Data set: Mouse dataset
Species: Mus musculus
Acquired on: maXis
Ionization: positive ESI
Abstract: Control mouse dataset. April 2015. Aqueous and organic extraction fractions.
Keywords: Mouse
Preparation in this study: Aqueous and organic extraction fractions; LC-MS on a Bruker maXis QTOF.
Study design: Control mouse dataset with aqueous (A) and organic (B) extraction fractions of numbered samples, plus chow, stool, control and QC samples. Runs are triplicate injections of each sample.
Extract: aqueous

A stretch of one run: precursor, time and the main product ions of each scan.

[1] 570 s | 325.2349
103.080 (0.09)
104.109 (0.09)
112.992 (0.25)
113.139 (0.10)
118.919 (0.30)
121.019 (0.10)
136.929 (1.00)
139.110 (0.10)
154.941 (0.26)
162.947 (0.19)
180.911 (0.09)
184.074 (0.42)
187.148 (0.10)
188.919 (0.10)
192.956 (0.25)
196.943 (0.10)
198.967 (0.11)
199.864 (0.11)
203.082 (0.10)
210.968 (0.33)
216.982 (0.10)
222.021 (0.09)
228.980 (0.27)
241.978 (0.11)
247.987 (0.10)
252.119 (0.11)
257.085 (0.09)
261.151 (0.10)
269.138 (0.10)
282.174 (0.11)
286.008 (0.11)
298.077 (0.11)
314.066 (0.09)
322.203 (0.10)
323.219 (0.15)

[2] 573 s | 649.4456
159.119 (0.06)
184.077 (0.09)
197.164 (0.07)
219.997 (0.06)
224.000 (0.08)
226.126 (0.06)
246.103 (0.07)
264.266 (0.07)
285.247 (0.07)
297.943 (0.07)
317.201 (0.07)
321.974 (0.07)
325.229 (0.06)
343.982 (0.07)
345.938 (0.07)
353.201 (0.07)
353.260 (0.07)
365.142 (0.07)
373.091 (0.08)
393.182 (0.07)
395.249 (0.08)
398.659 (0.07)
400.330 (0.08)
437.186 (0.06)
445.846 (0.07)
454.299 (0.08)
459.894 (0.07)
499.760 (0.06)
519.515 (0.06)
551.193 (0.07)
555.701 (0.09)
570.074 (0.07)
571.196 (0.08)
622.196 (0.06)
635.365 (0.09)
649.446 (1.00)

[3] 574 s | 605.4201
147.080 (0.05)
155.009 (0.05)
160.927 (0.06)
162.052 (0.05)
169.058 (0.05)
174.115 (0.05)
267.098 (0.05)
267.981 (0.05)
288.151 (0.05)
310.848 (0.05)
341.249 (0.05)
349.021 (0.05)
353.665 (0.05)
354.268 (0.05)
383.924 (0.05)
410.230 (0.06)
432.012 (0.06)
441.158 (0.05)
447.297 (0.06)
460.231 (0.09)
465.047 (0.06)
471.192 (0.05)
477.234 (0.15)
494.123 (0.05)
497.016 (0.05)
506.287 (0.05)
516.747 (0.05)
537.136 (0.05)
540.101 (0.05)
542.143 (0.05)
561.133 (0.05)
562.119 (0.05)
562.315 (0.07)
576.784 (0.05)
579.324 (0.06)
605.421 (1.00)

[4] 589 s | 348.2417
98.972 (0.06)
103.023 (0.06)
107.083 (0.06)
109.102 (0.04)
112.027 (0.44)
121.032 (0.05)
121.102 (0.06)
131.001 (0.32)
135.114 (0.05)
137.063 (0.05)
137.135 (0.04)
139.152 (0.04)
149.012 (0.16)
149.131 (0.04)
179.142 (0.08)
223.048 (0.34)
224.048 (0.05)
230.138 (0.11)
293.178 (0.71)
294.183 (0.10)
311.190 (1.00)
312.189 (0.18)
315.134 (0.04)
315.188 (0.05)
329.199 (0.32)
330.201 (0.11)

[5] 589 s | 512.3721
70.887 (0.05)
103.021 (0.07)
112.027 (0.78)
115.037 (0.05)
121.032 (0.08)
131.001 (0.14)
135.116 (0.13)
137.134 (0.07)
149.010 (0.12)
150.139 (0.06)
184.117 (0.05)
193.114 (0.09)
209.084 (0.05)
219.210 (0.05)
223.049 (0.40)
224.052 (0.12)
230.134 (1.00)
231.137 (0.05)
237.222 (0.07)
238.220 (0.06)
293.178 (0.49)
294.189 (0.07)
311.187 (0.54)
312.193 (0.15)
315.179 (0.05)
329.199 (0.33)
338.296 (0.06)
341.304 (0.10)
348.239 (0.37)
348.743 (0.26)
349.242 (0.06)
349.745 (0.09)
367.210 (0.09)
368.226 (0.05)
385.224 (0.09)
398.925 (0.05)

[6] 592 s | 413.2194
93.070 (0.05)
111.118 (0.06)
131.000 (0.08)
131.079 (0.05)
137.017 (0.05)
145.971 (0.05)
149.141 (0.05)
169.058 (0.05)
178.045 (0.05)
184.059 (0.06)
188.913 (0.05)
199.077 (0.05)
206.923 (0.07)
214.751 (0.05)
225.992 (0.05)
235.102 (0.05)
245.087 (0.05)
247.989 (0.05)
254.882 (0.05)
284.931 (0.05)
293.178 (0.89)
294.183 (0.15)
297.172 (0.05)
302.875 (0.05)
311.188 (1.00)
312.191 (0.22)
313.035 (0.05)
313.200 (0.08)
329.200 (0.25)
330.203 (0.18)
337.217 (0.05)
368.267 (0.05)
369.217 (0.05)
373.236 (0.05)
395.233 (0.05)
413.218 (0.06)

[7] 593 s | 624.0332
477.988 (0.06)
540.005 (0.13)
558.015 (0.04)
622.029 (1.00)

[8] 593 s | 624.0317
477.988 (0.05)
540.006 (0.14)
558.015 (0.04)
622.029 (1.00)

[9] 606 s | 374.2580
95.084 (0.07)
100.990 (0.06)
107.085 (0.05)
109.100 (0.07)
112.027 (0.20)
112.991 (0.07)
123.116 (0.05)
131.001 (0.79)
132.006 (0.05)
133.100 (0.05)
135.116 (0.04)
147.117 (0.04)
149.011 (0.22)
153.125 (0.06)
163.148 (0.06)
175.146 (0.06)
197.119 (0.23)
206.124 (0.09)
223.050 (0.18)
243.142 (0.07)
245.224 (0.05)
263.235 (0.17)
319.194 (0.85)
320.198 (0.16)
337.205 (1.00)
337.273 (0.05)
338.208 (0.22)
355.217 (0.07)

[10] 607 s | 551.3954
95.085 (0.05)
109.100 (0.07)
112.027 (0.24)
131.001 (0.52)
149.012 (0.21)
161.133 (0.04)
175.148 (0.04)
197.118 (0.71)
206.124 (0.29)
223.049 (0.11)
243.143 (0.49)
244.146 (0.04)
245.225 (0.05)
263.238 (0.15)
264.242 (0.05)
319.194 (0.47)
320.199 (0.09)
337.204 (0.59)
338.208 (0.07)
355.213 (0.05)
374.257 (1.00)
374.759 (0.43)
375.258 (0.18)
393.232 (0.09)

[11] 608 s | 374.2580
95.083 (0.08)
98.976 (0.05)
109.100 (0.07)
112.027 (0.20)
112.990 (0.10)
123.117 (0.04)
131.001 (0.87)
135.117 (0.08)
147.118 (0.05)
149.011 (0.25)
167.022 (0.05)
175.148 (0.05)
197.118 (0.25)
206.125 (0.11)
223.048 (0.21)
243.141 (0.09)
245.227 (0.04)
263.236 (0.15)
319.195 (0.81)
320.197 (0.19)
321.205 (0.05)
337.205 (1.00)
338.208 (0.19)
339.206 (0.04)
355.217 (0.12)

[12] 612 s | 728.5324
112.027 (0.04)
131.002 (0.07)
197.119 (0.17)
206.123 (0.08)
243.143 (0.25)
263.237 (0.04)
319.195 (0.06)
337.205 (0.09)
374.258 (1.00)
374.759 (0.49)
375.260 (0.11)
377.266 (0.24)

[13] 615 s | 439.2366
319.193 (0.69)
320.196 (0.15)
321.199 (0.06)
337.204 (1.00)
338.207 (0.16)
339.206 (0.09)
355.216 (0.07)

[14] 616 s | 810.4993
149.008 (0.08)
187.941 (0.06)
201.005 (0.05)
208.018 (0.06)
274.075 (0.06)
295.187 (0.06)
319.193 (0.61)
320.202 (0.09)
335.169 (0.08)
337.205 (1.00)
337.270 (0.06)
338.203 (0.39)
339.210 (0.07)
343.192 (0.08)
355.215 (0.06)
357.219 (0.06)
363.222 (0.06)
373.161 (0.06)
383.211 (0.07)
385.217 (0.05)
393.230 (0.70)
393.736 (0.09)
394.231 (0.08)
395.238 (0.07)
398.159 (0.06)
416.238 (0.05)
436.180 (0.05)
456.229 (0.81)
457.224 (0.21)
458.227 (0.15)
459.223 (0.08)
495.199 (0.05)
662.436 (0.05)
692.746 (0.06)
704.349 (0.06)
767.397 (0.05)

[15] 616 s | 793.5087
126.025 (0.05)
159.119 (0.06)
191.105 (0.06)
208.090 (0.06)
215.142 (0.06)
243.162 (0.06)
254.126 (0.06)
301.160 (0.05)
319.194 (0.70)
320.194 (0.22)
321.195 (0.11)
337.204 (1.00)
338.205 (0.28)
343.193 (0.08)
355.213 (0.13)
363.226 (0.06)
375.128 (0.06)
375.219 (0.09)
376.216 (0.05)
393.232 (0.67)
393.726 (0.08)
394.240 (0.25)
400.780 (0.06)
413.688 (0.05)
421.709 (0.05)
429.742 (0.06)
439.235 (0.38)
440.242 (0.09)
458.146 (0.06)
584.381 (0.05)
623.050 (0.06)
631.204 (0.06)
638.842 (0.06)
642.364 (0.08)
663.313 (0.06)
709.212 (0.06)

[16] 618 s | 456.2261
131.001 (0.08)
133.108 (0.09)
151.075 (0.09)
153.028 (0.08)
174.134 (0.09)
181.053 (0.08)
185.008 (0.11)
191.185 (0.08)
193.022 (0.11)
199.032 (0.09)
200.059 (0.09)
203.036 (0.14)
209.125 (0.08)
215.026 (0.13)
242.093 (0.09)
285.281 (0.11)
288.896 (0.09)
293.842 (0.09)
319.195 (0.71)
320.193 (0.11)
321.172 (0.08)
321.200 (0.11)
326.044 (0.10)
331.203 (0.09)
336.161 (0.08)
337.204 (1.00)
338.209 (0.35)
343.190 (0.11)
352.973 (0.10)
355.208 (0.13)
365.211 (0.09)
375.223 (0.15)
377.270 (0.09)
393.218 (0.09)
413.271 (0.09)
454.381 (0.09)

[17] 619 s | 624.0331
477.988 (0.07)
540.004 (0.12)
558.016 (0.05)
622.028 (1.00)

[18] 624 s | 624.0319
477.988 (0.04)
540.005 (0.13)
558.016 (0.05)
622.029 (1.00)

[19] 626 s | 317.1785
97.968 (0.18)
105.066 (0.17)
107.079 (0.10)
110.974 (0.14)
111.975 (0.12)
131.088 (0.18)
132.995 (0.19)
133.100 (0.10)
137.028 (0.11)
145.103 (0.10)
147.002 (0.13)
147.114 (0.09)
153.020 (0.10)
157.052 (0.11)
158.079 (0.10)
159.089 (0.12)
161.129 (0.10)
167.035 (0.19)
167.089 (0.09)
171.111 (0.10)
177.164 (0.10)
179.114 (0.10)
185.117 (0.12)
204.087 (0.10)
213.179 (0.12)
227.096 (0.11)
240.914 (0.12)
242.111 (0.10)
247.150 (0.12)
247.241 (0.11)
250.125 (0.09)
259.112 (0.13)
279.135 (0.13)
283.900 (0.10)
284.884 (0.12)
317.177 (1.00)

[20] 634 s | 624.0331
540.006 (0.12)
558.013 (0.05)
622.028 (1.00)

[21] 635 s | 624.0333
475.994 (0.04)
477.988 (0.07)
540.006 (0.15)
558.017 (0.05)
622.029 (1.00)

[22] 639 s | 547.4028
118.931 (0.06)
155.110 (0.06)
188.064 (0.05)
214.920 (0.05)
237.832 (0.05)
262.916 (0.05)
269.064 (0.06)
289.119 (0.06)
292.843 (0.06)
293.179 (0.32)
294.184 (0.08)
296.008 (0.05)
311.189 (1.00)
312.193 (0.21)
315.130 (0.06)
322.875 (0.06)
328.070 (0.06)
329.199 (0.32)
330.199 (0.15)
341.172 (0.06)
351.188 (0.05)
368.183 (0.06)
389.140 (0.06)
398.159 (0.06)
402.108 (0.06)
407.120 (0.05)
442.167 (0.05)
445.254 (0.06)
457.367 (0.07)
469.030 (0.06)
493.712 (0.05)
495.340 (0.05)
499.446 (0.06)
509.180 (0.05)
516.924 (0.05)
545.399 (0.08)

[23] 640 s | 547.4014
86.099 (0.08)
104.107 (0.08)
191.089 (0.07)
247.166 (0.08)
263.042 (0.07)
263.094 (0.08)
277.118 (0.07)
285.139 (0.08)
293.178 (0.71)
294.181 (0.10)
294.241 (0.07)
295.172 (0.07)
311.188 (1.00)
312.193 (0.26)
329.201 (0.46)
330.204 (0.09)
337.181 (0.07)
342.081 (0.10)
359.030 (0.10)
371.099 (0.08)
387.219 (0.07)
388.187 (0.09)
390.469 (0.10)
396.231 (0.08)
415.127 (0.07)
421.709 (0.07)
422.068 (0.09)
455.208 (0.08)
457.465 (0.07)
470.557 (0.07)
491.181 (0.07)
501.343 (0.07)
508.354 (0.07)
527.096 (0.08)
545.416 (0.09)
547.406 (0.09)

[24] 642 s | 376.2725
95.085 (0.05)
103.022 (0.15)
112.027 (0.64)
112.990 (0.09)
121.034 (0.06)
121.100 (0.10)
131.001 (0.65)
132.995 (0.05)
134.994 (0.07)
135.118 (0.06)
137.027 (0.06)
149.011 (0.26)
207.130 (0.07)
223.047 (0.74)
241.084 (0.05)
244.151 (0.20)
247.238 (0.07)
265.252 (0.12)
266.254 (0.09)
269.137 (0.06)
293.177 (0.19)
301.134 (0.06)
311.190 (0.14)
321.210 (0.81)
322.212 (0.20)
323.218 (0.05)
329.200 (0.06)
339.219 (1.00)
339.283 (0.06)
340.220 (0.20)
341.222 (0.06)
343.172 (0.05)
357.233 (0.22)
358.231 (0.07)
365.237 (0.05)
376.267 (0.06)

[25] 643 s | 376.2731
112.028 (0.47)
112.990 (0.07)
121.101 (0.04)
131.001 (0.60)
132.007 (0.04)
134.990 (0.05)
135.115 (0.08)
149.011 (0.20)
198.127 (0.04)
207.133 (0.06)
223.049 (0.46)
224.051 (0.06)
244.151 (0.29)
293.178 (0.04)
321.210 (0.76)
322.214 (0.20)
323.219 (0.05)
339.221 (1.00)
340.222 (0.20)
341.221 (0.05)
357.231 (0.21)
376.277 (0.05)

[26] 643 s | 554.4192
109.099 (0.06)
112.027 (0.56)
121.033 (0.08)
131.001 (0.20)
135.117 (0.04)
149.014 (0.09)
149.131 (0.04)
207.130 (0.07)
223.048 (0.42)
224.052 (0.05)
244.149 (1.00)
245.150 (0.04)
265.250 (0.10)
321.209 (0.26)
322.211 (0.09)
339.221 (0.37)
340.222 (0.14)
357.229 (0.14)
358.231 (0.05)
376.272 (0.91)
376.774 (0.39)
377.271 (0.09)
395.248 (0.07)
396.254 (0.08)
413.266 (0.05)

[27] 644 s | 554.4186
97.098 (0.04)
111.114 (0.05)
112.028 (0.72)
114.022 (0.06)
121.032 (0.12)
131.001 (0.29)
135.117 (0.05)
149.014 (0.09)
198.125 (0.09)
207.132 (0.08)
223.048 (0.38)
241.116 (0.04)
244.150 (1.00)
247.242 (0.04)
265.250 (0.07)
321.209 (0.30)
322.213 (0.05)
339.221 (0.45)
340.222 (0.11)
357.227 (0.16)
376.273 (0.92)
376.774 (0.51)
377.275 (0.12)
378.275 (0.07)
395.247 (0.11)
413.257 (0.09)

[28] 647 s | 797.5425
178.017 (0.04)
321.210 (0.63)
322.211 (0.17)
339.221 (1.00)
339.304 (0.04)
340.224 (0.16)
343.212 (0.04)
357.230 (0.22)
358.234 (0.08)
395.247 (0.56)
396.251 (0.13)
413.261 (0.09)
414.255 (0.05)
441.251 (0.64)
442.255 (0.19)
443.256 (0.06)
659.486 (0.07)

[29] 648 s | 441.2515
131.002 (0.04)
178.018 (0.06)
321.209 (0.65)
322.214 (0.17)
339.221 (1.00)
340.225 (0.23)
357.228 (0.26)
358.234 (0.06)
377.233 (0.05)

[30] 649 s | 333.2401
119.083 (0.08)
129.127 (0.10)
129.908 (0.09)
132.931 (0.08)
143.003 (0.12)
149.058 (0.07)
153.987 (0.13)
158.886 (0.09)
173.051 (0.13)
177.106 (0.12)
178.885 (0.10)
179.032 (0.08)
204.901 (0.09)
205.083 (0.09)
214.958 (0.07)
217.962 (0.10)
229.889 (0.08)
231.109 (0.10)
231.903 (0.09)
233.877 (0.09)
242.166 (0.09)
257.922 (0.09)
266.917 (0.09)
267.147 (0.09)
271.105 (0.07)
272.883 (0.11)
278.863 (0.08)
279.096 (0.08)
290.176 (0.10)
310.834 (0.09)
311.192 (0.09)
313.192 (0.14)
329.164 (0.07)
329.189 (0.07)
331.207 (0.14)
333.239 (1.00)

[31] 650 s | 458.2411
112.020 (0.09)
114.969 (0.09)
116.981 (0.10)
120.078 (0.09)
129.021 (0.09)
131.004 (0.09)
149.134 (0.10)
156.004 (0.10)
169.014 (0.10)
171.995 (0.09)
173.020 (0.09)
176.982 (0.09)
193.116 (0.12)
195.975 (0.11)
232.965 (0.10)
236.104 (0.13)
240.056 (0.09)
240.828 (0.09)
248.043 (0.10)
272.006 (0.11)
321.211 (0.45)
322.217 (0.29)
322.875 (0.09)
323.211 (0.10)
339.220 (1.00)
340.226 (0.37)
347.265 (0.10)
350.000 (0.10)
357.230 (0.30)
358.245 (0.18)
367.194 (0.15)
377.229 (0.10)
381.033 (0.10)
408.410 (0.10)
413.991 (0.11)
451.200 (0.11)

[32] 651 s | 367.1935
91.056 (0.05)
104.999 (0.16)
119.017 (0.07)
119.155 (0.04)
123.009 (0.07)
125.099 (0.04)
133.033 (0.06)
134.037 (0.07)
155.014 (0.05)
161.142 (0.05)
162.917 (0.05)
168.009 (0.06)
169.012 (0.05)
172.037 (0.04)
179.040 (0.05)
189.061 (0.05)
191.182 (0.05)
193.051 (0.05)
195.069 (0.05)
197.048 (0.07)
200.915 (0.06)
207.135 (0.05)
209.048 (0.13)
227.063 (0.05)
229.057 (0.05)
232.070 (0.09)
244.906 (0.06)
247.107 (0.05)
249.076 (0.05)
270.089 (0.05)
275.097 (0.05)
277.109 (0.06)
299.183 (0.05)
317.207 (0.07)
336.250 (0.05)
367.193 (1.00)

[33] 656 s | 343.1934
54.940 (0.07)
104.999 (0.11)
110.973 (0.09)
119.013 (0.09)
121.100 (0.09)
131.018 (0.08)
139.060 (0.06)
145.035 (0.09)
149.090 (0.07)
157.010 (0.06)
163.042 (0.09)
171.033 (0.10)
173.069 (0.07)
191.039 (0.06)
193.060 (0.10)
197.052 (0.08)
199.060 (0.06)
208.130 (0.07)
211.062 (0.20)
223.061 (0.10)
227.112 (0.09)
238.071 (0.09)
249.078 (0.06)
253.121 (0.06)
257.114 (0.07)
263.109 (0.10)
271.101 (0.07)
281.097 (0.06)
282.939 (0.06)
303.210 (0.06)
319.192 (0.36)
320.193 (0.08)
321.202 (0.10)
321.222 (0.10)
337.204 (0.26)
343.193 (1.00)

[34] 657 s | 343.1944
107.087 (0.05)
108.088 (0.05)
111.976 (0.05)
116.981 (0.05)
119.017 (0.06)
121.098 (0.07)
135.007 (0.05)
135.046 (0.06)
135.121 (0.10)
139.006 (0.08)
141.019 (0.05)
141.046 (0.05)
143.090 (0.10)
145.030 (0.06)
147.113 (0.05)
153.063 (0.05)
158.033 (0.06)
165.023 (0.08)
171.028 (0.05)
175.078 (0.07)
178.112 (0.05)
185.941 (0.05)
205.052 (0.05)
211.063 (0.06)
230.078 (0.07)
254.128 (0.06)
277.155 (0.05)
303.216 (0.11)
304.228 (0.06)
319.194 (0.61)
320.194 (0.14)
321.224 (0.09)
323.224 (0.05)
337.204 (0.62)
338.207 (0.08)
343.192 (1.00)

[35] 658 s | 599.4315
319.194 (0.83)
320.196 (0.18)
321.228 (0.07)
337.204 (1.00)
338.208 (0.21)
355.217 (0.10)

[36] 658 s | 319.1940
94.999 (0.09)
110.974 (0.26)
115.974 (0.07)
118.851 (0.09)
119.011 (0.08)
124.122 (0.09)
125.093 (0.08)
128.984 (0.11)
140.020 (0.09)
149.131 (0.10)
153.060 (0.08)
153.132 (0.08)
154.033 (0.14)
161.134 (0.08)
163.150 (0.14)
165.127 (0.08)
166.950 (0.07)
167.007 (0.08)
171.028 (0.10)
174.060 (0.08)
174.965 (0.10)
175.028 (0.08)
189.035 (0.08)
205.055 (0.08)
213.071 (0.09)
219.113 (0.08)
221.083 (0.13)
227.094 (0.07)
234.069 (0.07)
235.108 (0.07)
263.133 (0.11)
269.168 (0.09)
277.310 (0.08)
281.147 (0.07)
304.196 (0.08)
319.194 (1.00)

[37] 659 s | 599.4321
319.193 (0.76)
320.199 (0.22)
321.223 (0.05)
337.204 (1.00)
338.209 (0.19)
339.211 (0.04)
355.216 (0.12)

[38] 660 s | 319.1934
78.980 (0.09)
97.966 (0.06)
98.974 (0.07)
105.001 (0.06)
107.084 (0.09)
110.973 (0.12)
124.018 (0.06)
128.984 (0.07)
133.097 (0.07)
135.115 (0.08)
140.987 (0.06)
147.118 (0.13)
148.888 (0.09)
150.134 (0.07)
151.045 (0.07)
153.024 (0.08)
159.112 (0.06)
161.061 (0.06)
163.151 (0.11)
165.122 (0.06)
167.077 (0.06)
172.034 (0.06)
186.054 (0.06)
189.161 (0.06)
191.108 (0.06)
193.091 (0.07)
205.192 (0.06)
207.092 (0.08)
225.833 (0.07)
240.096 (0.06)
245.232 (0.09)
263.126 (0.10)
293.194 (0.07)
299.143 (0.06)
307.210 (0.06)
319.193 (1.00)

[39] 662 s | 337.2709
98.970 (0.12)
110.972 (0.14)
112.989 (0.12)
131.002 (0.15)
140.995 (0.12)
142.999 (0.31)
150.977 (0.16)
151.007 (0.13)
152.994 (0.13)
153.020 (0.18)
157.020 (0.12)
161.979 (0.15)
163.001 (0.16)
167.007 (0.18)
167.034 (0.15)
169.008 (0.12)
170.994 (0.46)
172.990 (0.14)
174.989 (0.18)
177.021 (0.21)
179.006 (0.24)
181.028 (0.16)
182.997 (0.14)
183.026 (0.16)
185.007 (0.35)
189.005 (0.23)
190.002 (0.17)
191.010 (0.12)
199.007 (0.12)
199.029 (0.20)
204.067 (0.14)
205.053 (0.13)
319.194 (1.00)
320.197 (0.27)
334.154 (0.13)
337.272 (0.40)

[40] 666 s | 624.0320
477.988 (0.06)
540.006 (0.12)
558.017 (0.05)
622.029 (1.00)
